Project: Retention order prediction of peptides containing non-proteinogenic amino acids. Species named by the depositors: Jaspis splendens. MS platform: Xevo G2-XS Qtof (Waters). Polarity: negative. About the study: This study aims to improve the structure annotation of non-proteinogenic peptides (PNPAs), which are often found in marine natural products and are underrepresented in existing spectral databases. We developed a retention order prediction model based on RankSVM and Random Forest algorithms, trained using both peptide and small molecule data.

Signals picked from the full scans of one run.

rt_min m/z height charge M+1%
14.38 101.949 2.2e2 - -
14.39 352.851 3.0e2 - -
14.39 263.870 2.8e2 - -
14.40 235.931 2.5e2 1 17
14.41 146.938 4.8e2 - -
14.41 102.945 2.4e2 - -
14.42 101.944 3.4e2 - -
14.42 307.853 2.6e2 - -
14.42 307.859 4.8e2 - -
14.42 217.862 2.8e2 - -
14.42 102.951 3.5e2 - -
14.43 263.860 3.0e2 - -
14.43 235.922 2.2e2 - -
14.43 101.940 2.9e2 - -
14.43 217.857 2.3e2 - -
14.43 307.847 2.3e2 - -
14.43 235.927 3.7e2 - -
14.45 190.929 2.4e2 - -
14.45 101.941 3.3e2 - -
14.45 352.854 4.1e2 - -
14.45 235.922 3.8e2 - -
14.46 101.938 2.4e2 - -
14.48 145.926 3.5e2 - -
14.48 102.951 2.4e2 - -
14.48 217.858 2.3e2 - -
14.48 190.930 3.0e2 - -
14.48 235.932 2.9e2 - -
14.49 102.947 3.0e2 - -
14.49 116.930 2.7e2 - -
14.50 217.860 2.9e2 - -
14.50 145.930 5.4e2 - -
14.50 146.937 4.5e2 - -
14.50 102.952 2.6e2 - -
14.50 307.851 2.9e2 - -
14.51 218.865 2.2e2 - -
14.51 190.926 2.4e2 - -
14.52 307.859 3.4e2 - -
14.52 352.850 4.0e2 - -
14.52 145.936 4.1e2 - -
14.53 102.954 3.1e2 - -
14.53 352.852 2.3e2 - -
14.53 146.932 2.5e2 - -
14.54 101.939 3.3e2 - -
14.56 217.862 2.3e2 - -
14.56 145.938 2.4e2 - -
14.57 146.941 3.1e2 - -
14.58 307.857 3.2e2 - -
14.58 235.924 3.2e2 - -
14.59 352.858 2.3e2 - -
14.59 146.937 3.9e2 - -
14.60 146.933 2.6e2 - -
14.61 145.936 4.4e2 - -
14.62 217.858 2.5e2 - -
14.62 307.864 2.4e2 - -
14.63 235.921 2.5e2 - -
14.64 102.948 3.0e2 - -
14.64 146.934 3.8e2 - -
14.64 101.941 3.6e2 - -
14.64 235.933 2.6e2 - -
14.65 145.940 2.2e2 - -
14.65 307.848 2.5e2 - -
14.66 235.930 2.4e2 - -
14.67 145.932 4.0e2 - -
14.67 102.947 3.8e2 - -
14.68 352.857 2.7e2 - -
14.68 145.929 5.6e2 - -
14.69 145.935 3.8e2 - -
14.70 235.926 2.8e2 - -
14.70 101.941 3.3e2 - -
14.70 146.936 3.1e2 - -
14.71 102.948 3.5e2 - -
14.72 235.938 2.5e2 - -
14.72 102.945 2.3e2 - -
14.72 307.851 2.9e2 - -
14.73 146.932 2.5e2 - -
14.73 190.928 2.4e2 - -
14.73 352.853 3.6e2 - -
14.73 101.941 3.1e2 - -
14.73 145.923 2.3e2 - -
14.74 146.940 3.6e2 - -
14.74 102.947 3.6e2 - -
14.75 145.927 4.2e2 - -
14.76 102.949 4.2e2 - -
14.76 101.938 2.5e2 - -
14.76 307.858 2.4e2 - -
14.77 146.937 5.0e2 - -
14.78 101.939 2.3e2 - -
14.79 235.927 2.8e2 - -
14.80 217.859 3.1e2 - -
14.80 235.931 2.5e2 - -
14.81 307.857 2.7e2 - -
14.81 102.946 3.6e2 - -
14.81 352.865 2.2e2 - -
14.82 352.853 2.8e2 - -
14.82 352.849 3.2e2 - -
14.82 235.923 2.4e2 - -
14.82 102.952 4.3e2 - -
14.83 307.849 2.6e2 - -
14.83 145.938 2.8e2 - -
14.83 218.865 2.3e2 - -
14.84 101.942 4.5e2 - -
14.84 217.865 2.6e2 - -
14.84 235.926 3.5e2 - -
14.84 101.939 3.0e2 - -
14.85 307.858 2.5e2 - -
14.86 145.931 5.9e2 - -
14.86 101.948 2.2e2 - -
14.86 352.864 2.5e2 - -
14.87 102.951 2.5e2 - -
14.87 145.937 3.8e2 - -
14.88 352.843 2.2e2 - -
14.88 217.860 2.6e2 - -
14.89 101.940 3.7e2 - -
14.89 145.933 3.1e2 - -
14.90 235.926 4.1e2 - -
14.90 146.942 3.7e2 - -
14.90 116.930 2.2e2 - -
14.90 352.855 3.0e2 - -
14.91 146.938 3.7e2 - -
14.91 101.944 2.4e2 - -
14.92 235.929 2.8e2 - -
14.92 352.850 3.0e2 - -
14.92 145.930 5.4e2 - -
14.93 101.940 4.0e2 - -
14.95 235.925 3.2e2 - -
14.95 217.858 2.9e2 - -
14.95 102.953 2.3e2 - -
14.96 146.940 3.8e2 - -
14.96 101.944 2.6e2 - -
14.96 307.852 3.7e2 - -
14.97 217.858 2.9e2 - -
14.97 218.869 2.7e2 1 15
14.98 145.935 4.2e2 - -
14.98 235.924 2.6e2 - -
